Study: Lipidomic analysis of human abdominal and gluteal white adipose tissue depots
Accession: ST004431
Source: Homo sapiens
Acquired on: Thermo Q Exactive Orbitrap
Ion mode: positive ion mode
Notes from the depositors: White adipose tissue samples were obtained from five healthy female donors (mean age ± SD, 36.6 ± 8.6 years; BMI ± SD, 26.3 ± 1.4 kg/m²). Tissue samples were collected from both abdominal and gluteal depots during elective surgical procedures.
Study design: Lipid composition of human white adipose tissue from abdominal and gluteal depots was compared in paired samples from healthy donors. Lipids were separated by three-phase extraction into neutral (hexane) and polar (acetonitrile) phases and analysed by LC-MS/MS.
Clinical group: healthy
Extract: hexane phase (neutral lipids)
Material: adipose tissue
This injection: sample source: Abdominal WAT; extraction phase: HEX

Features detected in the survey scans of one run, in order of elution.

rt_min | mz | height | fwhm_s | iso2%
23.69 | 824.8083 | 1.5e6 | 13 | -
23.69 | 1104.0018 | 7.4e5 | 34 | -
23.69 | 1181.0461 | 6.3e5 | 26 | -
23.69 | 1076.9785 | 4.9e5 | 32 | -
23.69 | 383.2048 | 4.4e5 | 34 | -
23.69 | 768.7085 | 4.1e5 | 45 | -
23.69 | 921.8271 | 4.0e5 | 13 | -
23.69 | 902.8554 | 3.7e5 | 26 | -
23.69 | 1159.9825 | 3.6e5 | 45 | -
23.69 | 1036.9264 | 3.0e5 | 18 | -
23.69 | 1107.9525 | 2.9e5 | 45 | -
23.69 | 686.2023 | 2.3e5 | 18 | -
23.69 | 301.1420 | 2.0e5 | 18 | -
23.69 | 312.2539 | 2.0e5 | 42 | -
23.73 | 977.8516 | 7.3e5 | 11 | -
23.73 | 968.8999 | 6.7e5 | 13 | -
23.73 | 1133.9670 | 4.5e5 | 29 | -
23.73 | 967.8915 | 4.4e5 | 24 | -
23.73 | 268.2125 | 2.4e5 | 557 | -
23.73 | 401.2178 | 1.9e5 | 27 | -
23.73 | 572.4899 | 1.8e5 | 29 | -
23.73 | 344.2285 | 1.8e5 | 19 | -
23.77 | 998.9124 | 1.7e6 | 16 | -
23.77 | 674.4119 | 1.7e5 | 37 | -
23.82 | 1155.0287 | 1.3e6 | 48 | -
23.82 | 996.7819 | 8.5e5 | 37 | 23
23.82 | 489.3995 | 2.6e5 | 578 | -
23.82 | 835.7579 | 2.2e5 | 29 | -
23.86 | 1102.9971 | 1.1e6 | 40 | -
23.86 | 969.7652 | 1.0e6 | 19 | 49
23.86 | 978.9081 | 1.0e6 | 19 | 31
23.86 | 908.9769 | 5.7e5 | 13 | -
23.91 | 1047.7819 | 1.2e6 | 19 | 19
23.91 | 1115.7698 | 7.5e5 | 21 | -
23.91 | 509.3892 | 2.5e5 | 27 | -
23.91 | 516.3918 | 1.5e5 | 29 | -
23.95 | 1105.7378 | 3.2e5 | 16 | -
23.95 | 1037.7541 | 2.6e5 | 24 | -
24.00 | 867.7807 | 8.4e5 | 16 | -
24.00 | 1183.7567 | 2.6e5 | 16 | -
24.00 | 778.6571 | 1.9e5 | 27 | -
24.04 | 824.8092 | 1.5e6 | 13 | -
24.04 | 408.3697 | 2.8e5 | 573 | -
24.04 | 658.5114 | 2.2e5 | 43 | -
24.04 | 600.4692 | 2.1e5 | 539 | -
24.04 | 293.1964 | 1.8e5 | 50 | -
24.04 | 922.8287 | 1.5e5 | 13 | -
24.04 | 514.4116 | 1.3e5 | 18 | -
24.08 | 873.8297 | 8.0e5 | 11 | -
24.08 | 1143.0284 | 3.6e5 | 29 | -
24.08 | 837.7753 | 3.3e5 | 178 | -
24.08 | 967.8066 | 2.8e5 | 21 | -
24.08 | 838.7841 | 2.8e5 | 50 | -
24.08 | 256.2642 | 2.2e5 | 512 | -
24.08 | 619.6040 | 2.0e5 | 11 | -
24.13 | 612.5580 | 1.1e6 | 599 | -
24.13 | 943.7483 | 8.0e5 | 16 | -
24.13 | 882.7694 | 7.3e5 | 11 | -
24.13 | 1021.7651 | 6.6e5 | 13 | -
24.13 | 551.5051 | 5.9e5 | 45 | -
24.13 | 952.8913 | 4.7e5 | 16 | -
24.13 | 1089.7524 | 4.6e5 | 13 | -
24.13 | 609.5738 | 3.2e5 | 27 | -
24.13 | 399.2517 | 2.5e5 | 581 | -
24.13 | 393.2911 | 2.4e5 | 98 | -
24.13 | 263.2377 | 2.1e5 | 536 | -
24.13 | 750.6265 | 1.7e5 | 21 | -
24.13 | 740.6405 | 1.7e5 | 16 | -
24.17 | 880.9080 | 1.2e6 | 16 | -
24.17 | 923.8061 | 3.9e5 | 21 | -
24.17 | 1040.9979 | 3.8e5 | 32 | -
24.17 | 880.9763 | 3.3e5 | 16 | -
24.17 | 1170.0474 | 2.2e5 | 13 | -
24.17 | 597.4412 | 1.5e5 | 21 | -
24.22 | 1017.8835 | 4.5e5 | 21 | -
24.22 | 285.2431 | 2.4e5 | 533 | -
24.26 | 592.5760 | 8.8e5 | 27 | -
24.26 | 841.7637 | 3.8e5 | 16 | -
24.26 | 1067.0138 | 2.7e5 | 19 | -
24.26 | 1038.9404 | 2.1e5 | 24 | -
24.26 | 728.5186 | 2.1e5 | 146 | -
24.26 | 283.1755 | 1.5e5 | 32 | -
24.26 | 280.2358 | 1.4e5 | 16 | -
24.30 | 847.8136 | 1.5e6 | 13 | -
24.30 | 820.7412 | 1.5e6 | 416 | -
24.30 | 1183.0603 | 6.7e5 | 32 | -
24.30 | 993.8106 | 3.9e5 | 11 | -
24.30 | 947.8426 | 3.8e5 | 24 | -
24.30 | 283.2639 | 3.0e5 | 547 | -
24.30 | 593.5510 | 2.8e5 | 13 | -
24.30 | 1117.0123 | 2.2e5 | 29 | -
24.35 | 968.9027 | 1.1e6 | 16 | -
24.35 | 941.7955 | 1.1e6 | 16 | 28
24.35 | 544.4589 | 4.8e5 | 583 | -
24.35 | 834.7576 | 2.4e5 | 319 | -
24.35 | 870.7582 | 2.2e5 | 102 | -
24.35 | 288.2540 | 1.4e5 | 507 | -
24.35 | 686.2028 | 1.4e5 | 24 | -
24.35 | 558.5108 | 1.4e5 | 40 | -
24.35 | 592.5413 | 1.4e5 | 21 | -
24.39 | 613.5613 | 4.6e5 | 594 | -
24.39 | 818.7255 | 4.1e5 | 258 | -
24.39 | 876.8380 | 3.9e5 | 16 | -
24.39 | 1188.0173 | 2.4e5 | 29 | -
24.39 | 891.7856 | 2.2e5 | 518 | -
24.39 | 973.8558 | 2.1e5 | 11 | -
24.39 | 700.2562 | 1.5e5 | 16 | -
24.44 | 878.8562 | 1.5e6 | 13 | -
24.44 | 883.7713 | 7.7e5 | 392 | -
24.44 | 960.8155 | 4.7e5 | 21 | -
24.44 | 371.1635 | 3.4e5 | 224 | -
24.44 | 844.7414 | 2.8e5 | 132 | -
24.44 | 1023.8120 | 2.2e5 | 16 | -
24.48 | 796.7404 | 8.8e5 | 365 | -
24.48 | 961.0285 | 2.8e5 | 16 | -
24.48 | 1032.9554 | 2.2e5 | 13 | -
24.53 | 1157.0436 | 1.7e6 | 35 | -
24.53 | 1161.9999 | 8.3e5 | 24 | -
24.53 | 1033.8396 | 7.3e5 | 21 | 26
24.53 | 904.8718 | 6.9e5 | 19 | -
24.53 | 1105.0111 | 6.3e5 | 27 | 34
24.53 | 680.4824 | 3.1e5 | 525 | -
24.53 | 1109.9654 | 2.6e5 | 24 | -
24.53 | 572.4896 | 1.6e5 | 48 | -
24.53 | 344.2285 | 1.5e5 | 53 | -
24.57 | 1005.8842 | 7.5e5 | 13 | -
24.57 | 990.9314 | 7.1e5 | 27 | -
24.57 | 821.7973 | 7.1e5 | 11 | -
24.57 | 1008.8431 | 5.8e5 | 13 | -
24.57 | 859.7540 | 4.6e5 | 13 | -
24.57 | 890.8194 | 4.4e5 | 119 | -
24.57 | 661.6132 | 3.1e5 | 21 | -
24.57 | 1016.9564 | 2.4e5 | 11 | -
24.57 | 255.2325 | 2.3e5 | 533 | -
24.57 | 439.3834 | 1.7e5 | 504 | -
24.62 | 949.8571 | 1.4e6 | 16 | 18
24.62 | 921.8282 | 6.8e5 | 19 | -
24.62 | 272.2591 | 6.8e5 | 583 | -
24.62 | 975.8715 | 5.5e5 | 16 | -
24.62 | 915.7801 | 4.9e5 | 16 | -
24.62 | 1026.9402 | 2.3e5 | 21 | -
24.62 | 810.7549 | 2.0e5 | 403 | -
24.66 | 663.4556 | 8.1e5 | 575 | -
24.66 | 852.8412 | 7.1e5 | 13 | -
24.66 | 610.5423 | 4.4e5 | 628 | -
24.66 | 614.4843 | 3.1e5 | 573 | -
24.66 | 858.7613 | 2.5e5 | 222 | -
24.66 | 385.1787 | 1.5e5 | 16 | -
24.66 | 336.3114 | 1.3e5 | 16 | -
24.71 | 1131.0274 | 1.4e6 | 48 | -
24.71 | 1135.9824 | 5.8e5 | 37 | 40
24.71 | 769.7123 | 2.3e5 | 309 | -
24.71 | 343.1322 | 2.0e5 | 256 | -
24.71 | 585.5301 | 1.5e5 | 485 | -
24.71 | 537.5383 | 1.5e5 | 32 | -
24.71 | 670.5623 | 1.3e5 | 21 | -
24.75 | 1007.8305 | 1.3e6 | 21 | 31
24.75 | 516.4276 | 1.1e6 | 591 | -
24.75 | 794.7252 | 9.5e5 | 535 | -
24.75 | 792.7096 | 4.2e5 | 399 | -
24.75 | 1075.8093 | 3.8e5 | 13 | -
24.75 | 1024.8182 | 3.4e5 | 21 | -
24.75 | 883.8100 | 2.7e5 | 24 | -
24.75 | 808.7412 | 2.3e5 | 285 | -
24.75 | 819.7302 | 2.2e5 | 203 | -
24.75 | 1145.0389 | 1.7e5 | 56 | -
24.75 | 760.2197 | 1.3e5 | 13 | -
24.80 | 633.5827 | 7.0e5 | 13 | -
24.80 | 605.5523 | 6.8e5 | 16 | -
24.80 | 482.4067 | 6.1e5 | 591 | -
24.80 | 635.5983 | 4.6e5 | 11 | -
24.80 | 997.7988 | 4.1e5 | 13 | -
24.80 | 1006.9400 | 3.4e5 | 13 | -
24.80 | 866.8153 | 1.9e5 | 48 | -
24.80 | 658.5116 | 1.9e5 | 472 | -
24.80 | 1038.9377 | 1.9e5 | 11 | -
24.80 | 674.4131 | 1.7e5 | 477 | -
24.84 | 403.2338 | 3.2e5 | 509 | -
24.88 | 895.8118 | 9.6e5 | 16 | -
24.93 | 1171.0589 | 3.3e5 | 13 | -
24.97 | 1069.0287 | 5.2e5 | 16 | -
24.97 | 1006.8880 | 5.2e5 | 14 | -
24.97 | 995.8411 | 5.2e5 | 13 | -
24.97 | 1040.9617 | 4.9e5 | 19 | -
24.97 | 1185.0780 | 4.4e5 | 35 | 34
24.97 | 619.6036 | 2.6e5 | 24 | -
24.97 | 1190.0326 | 1.9e5 | 27 | -
24.97 | 439.1518 | 1.3e5 | 11 | -
24.97 | 835.7624 | 1.3e5 | 19 | -
25.02 | 1091.0119 | 2.2e5 | 14 | -
25.06 | 579.5370 | 2.1e5 | 14 | -
25.06 | 268.1995 | 1.4e5 | 24 | -
25.06 | 828.8120 | 1.3e5 | 106 | -
25.11 | 607.5678 | 1.2e6 | 14 | -
25.11 | 982.8137 | 4.7e5 | 14 | -
25.11 | 975.8732 | 3.9e5 | 14 | -
25.11 | 300.2905 | 2.6e5 | 549 | -
25.11 | 307.1908 | 1.5e5 | 27 | -
25.11 | 750.6274 | 1.4e5 | 30 | -
25.11 | 726.6253 | 1.3e5 | 22 | -
